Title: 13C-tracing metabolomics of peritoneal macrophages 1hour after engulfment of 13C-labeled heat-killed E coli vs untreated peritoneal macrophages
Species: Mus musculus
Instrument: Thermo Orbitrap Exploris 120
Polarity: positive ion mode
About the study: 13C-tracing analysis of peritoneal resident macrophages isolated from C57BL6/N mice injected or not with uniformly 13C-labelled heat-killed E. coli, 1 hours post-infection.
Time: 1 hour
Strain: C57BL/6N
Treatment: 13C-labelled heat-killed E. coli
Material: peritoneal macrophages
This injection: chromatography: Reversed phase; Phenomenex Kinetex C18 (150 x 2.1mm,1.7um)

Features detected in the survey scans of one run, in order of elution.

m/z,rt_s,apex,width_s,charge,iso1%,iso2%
182.962,161,6.6e4,27,-,-,-
504.270,161,1.4e5,3,1,31,-
159.969,161,8.3e4,10,-,-,-
228.232,161,5.9e4,1,-,-,-
224.992,161,5.6e4,27,-,-,-
89.507,161,8.6e5,10,-,-,-
130.522,161,6.9e4,9,-,-,-
744.496,161,6.6e4,14,-,-,-
111.519,161,6.2e4,11,-,-,-
110.522,161,3.9e5,8,-,-,-
796.525,161,1.0e5,10,-,-,-
224.988,161,1.0e5,25,-,-,-
280.263,161,9.8e4,2,-,-,-
692.524,162,1.3e5,23,-,-,-
408.257,162,7.4e4,16,-,-,-
800.557,162,6.6e4,10,-,-,-
394.840,162,6.5e4,13,-,-,-
223.988,162,8.9e5,35,-,-,-
300.290,162,1.6e5,2,-,-,-
427.246,162,6.6e4,1,-,-,-
384.325,162,5.6e4,9,-,-,-
126.103,163,1.2e6,2,1,6,-
113.071,163,1.2e6,3,-,-,-
97.076,163,1.2e6,2,-,-,-
101.071,163,1.1e6,2,-,-,-
111.092,163,9.4e5,2,1,6,-
112.087,163,7.4e5,2,-,-,-
153.113,163,6.7e5,1,-,-,-
151.098,163,4.5e5,1,-,-,-
74.060,163,3.8e5,3,-,-,-
776.560,163,3.6e5,46,1,56,-
113.108,163,3.2e5,2,-,-,-
167.129,163,3.2e5,2,-,-,-
165.113,163,3.2e5,1,-,-,-
155.129,163,3.0e5,2,-,-,-
131.082,163,2.2e5,2,-,-,-
140.118,163,2.2e5,2,-,-,-
70.065,163,2.2e5,1,-,-,-
129.066,163,2.2e5,2,-,-,-
149.082,163,2.2e5,2,-,-,-
103.087,163,1.8e5,2,-,-,-
192.124,163,1.8e5,2,-,-,-
114.103,163,1.7e5,2,-,-,-
152.118,163,1.7e5,2,-,-,-
169.145,163,1.6e5,2,-,-,-
109.076,163,1.5e5,2,-,-,-
125.107,163,1.4e5,2,-,-,-
72.081,163,1.4e5,3,-,-,-
119.082,163,1.3e5,2,-,-,-
150.103,163,1.3e5,2,-,-,-
82.048,163,1.2e5,74,-,-,-
179.129,163,1.1e5,2,-,-,-
181.145,163,1.1e5,2,-,-,-
167.093,163,1.0e5,2,-,-,-
196.156,163,8.7e4,2,-,-,-
139.098,163,8.3e4,2,-,-,-
86.060,163,6.3e4,2,-,-,-
425.135,163,5.7e4,2,-,-,-
101.035,163,7.3e5,2,-,-,-
163.098,163,5.7e5,1,-,-,-
122.071,163,5.1e5,2,-,-,-
140.082,163,4.3e5,2,-,-,-
99.092,163,3.8e5,2,-,-,-
138.103,163,3.1e5,2,-,-,-
115.050,163,3.0e5,2,-,-,-
136.087,163,3.0e5,2,-,-,-
161.082,163,2.8e5,1,-,-,-
179.093,163,2.1e5,1,-,-,-
76.039,163,1.9e5,2,-,-,-
216.151,163,1.9e5,1,-,-,-
101.108,163,1.8e5,2,-,-,-
194.140,163,1.8e5,2,-,-,-
98.072,163,1.7e5,2,-,-,-
96.068,163,1.6e5,3,-,-,-
177.113,163,1.5e5,2,-,-,-
190.109,163,1.5e5,2,-,-,-
178.109,163,1.5e5,2,-,-,-
115.087,163,1.5e5,2,-,-,-
142.098,163,1.4e5,2,-,-,-
175.098,163,1.3e5,3,-,-,-
107.061,163,1.3e5,4,-,-,-
138.066,163,1.3e5,4,-,-,-
148.087,163,1.2e5,3,-,-,-
160.074,163,1.2e5,4,-,-,-
154.134,163,1.1e5,2,-,-,-
125.071,163,1.1e5,4,-,-,-
202.109,163,1.1e5,8,-,-,-
703.544,163,1.0e5,26,-,-,-
137.082,163,9.8e4,2,-,-,-
180.124,163,9.8e4,2,-,-,-
108.068,163,9.4e4,2,-,-,-
121.064,163,9.2e4,2,-,-,-
206.140,163,9.0e4,2,-,-,-
154.098,163,8.2e4,5,-,-,-
204.124,163,7.5e4,2,-,-,-
152.082,163,7.5e4,10,-,-,-
176.093,163,7.5e4,6,-,-,-
166.134,163,7.5e4,2,-,-,-
170.093,163,7.4e4,3,-,-,-
127.087,163,7.2e4,8,-,-,-
117.066,163,6.6e4,2,-,-,-
821.625,163,5.7e4,11,-,-,-
774.543,163,5.9e5,19,-,-,-
778.576,163,3.2e5,25,1,51,-
526.432,163,2.1e5,3,-,-,-
689.560,163,1.9e5,22,-,-,-
678.471,163,1.5e5,14,-,-,-
570.458,163,1.1e5,6,-,-,-
531.387,163,9.6e4,4,-,-,-
575.413,163,6.0e4,8,-,-,-
797.530,163,8.9e4,18,-,-,-
706.594,163,7.5e4,8,-,-,-
96.056,163,6.6e4,5,-,-,-
487.361,164,2.9e5,3,1,34,-
730.576,164,1.8e5,48,-,-,-
728.589,164,1.1e5,2,1,53,-
763.531,164,5.7e4,8,-,-,-
482.405,164,3.0e5,3,1,29,-
408.349,164,6.9e4,17,2,67,-
443.334,164,1.1e6,3,1,27,4
438.379,164,7.4e5,3,1,23,-
530.286,164,4.7e5,2,1,24,-
419.316,164,8.2e4,10,-,-,-
195.123,164,7.6e4,3,-,-,-
151.098,165,2.1e5,1,-,-,-
377.326,165,4.2e5,4,1,23,-
422.384,165,2.2e5,3,1,27,-
350.327,165,9.6e5,4,1,19,-
544.340,165,2.0e5,6,1,36,-
684.562,165,1.0e5,3,-,-,-
378.358,166,2.8e5,4,-,-,-
311.256,166,2.8e5,4,1,16,-
425.287,166,1.4e5,2,-,-,-
748.584,166,9.9e4,17,-,-,-
336.278,166,1.1e5,18,-,-,-
425.135,166,6.4e4,3,-,-,-
357.147,166,3.7e5,4,1,21,-
450.379,166,2.4e5,2,-,-,-
110.522,166,1.3e5,5,-,-,-
570.458,166,5.9e4,2,-,-,-
689.517,166,5.6e4,2,-,-,-
202.078,167,1.3e6,79,-,-,-
455.334,167,9.9e4,2,-,-,-
568.340,167,8.0e4,5,-,-,-
376.342,167,8.7e4,3,-,-,-
178.991,167,5.9e4,26,-,-,-
519.139,167,5.7e4,1,-,-,-
554.176,167,3.7e5,2,1,46,30
559.132,167,2.7e5,2,1,44,27
333.300,167,2.5e5,4,-,-,-
371.101,167,1.3e5,2,-,-,-
101.071,167,4.5e5,2,-,-,-
97.076,167,3.5e5,1,-,-,-
454.293,167,2.7e5,4,1,23,-
475.363,167,1.8e5,4,-,-,-
703.477,167,1.7e5,3,1,46,-
526.432,167,1.2e5,2,-,-,-
698.521,167,6.6e4,2,-,-,-
473.357,168,8.3e4,4,-,-,-
576.466,168,9.7e4,4,1,29,-
399.348,168,6.6e4,2,-,-,-
555.397,168,5.6e4,4,-,-,-
640.537,168,8.1e4,3,1,47,-
99.056,169,8.5e5,2,-,-,-
113.071,169,6.7e5,2,-,-,-
531.408,169,6.5e5,5,1,34,7
553.390,169,1.0e6,5,1,33,4
754.566,169,1.7e5,38,-,-,-
128.118,170,1.2e6,2,-,-,-
110.071,170,1.2e6,2,-,-,-
126.103,170,1.1e6,2,-,-,-
97.076,170,1.1e6,1,-,-,-
124.087,170,1.0e6,1,-,-,-
111.092,170,1.0e6,1,-,-,-
101.071,170,8.8e5,1,-,-,-
112.087,170,7.8e5,2,-,-,-
153.114,170,6.0e5,1,-,-,-
99.092,170,4.2e5,2,-,-,-
122.071,170,3.9e5,2,-,-,-
151.098,170,3.5e5,1,-,-,-
113.108,170,3.3e5,1,-,-,-
155.129,170,2.8e5,1,-,-,-
167.129,170,2.8e5,1,-,-,-
140.118,170,2.6e5,2,-,-,-
152.118,170,1.8e5,1,-,-,-
149.082,170,1.7e5,2,-,-,-
70.065,170,1.7e5,1,-,-,-
194.140,170,1.6e5,2,-,-,-
115.087,170,1.4e5,2,-,-,-
109.076,170,1.4e5,1,-,-,-
76.039,170,1.4e5,3,-,-,-
125.108,170,1.3e5,2,-,-,-
150.103,170,1.1e5,2,-,-,-
154.134,170,1.0e5,2,-,-,-
181.145,170,9.6e4,2,-,-,-
142.134,170,9.2e4,2,-,-,-
196.156,170,8.4e4,2,-,-,-
119.082,170,8.2e4,3,-,-,-
127.087,170,7.5e4,2,-,-,-
356.285,170,1.9e5,2,-,-,-
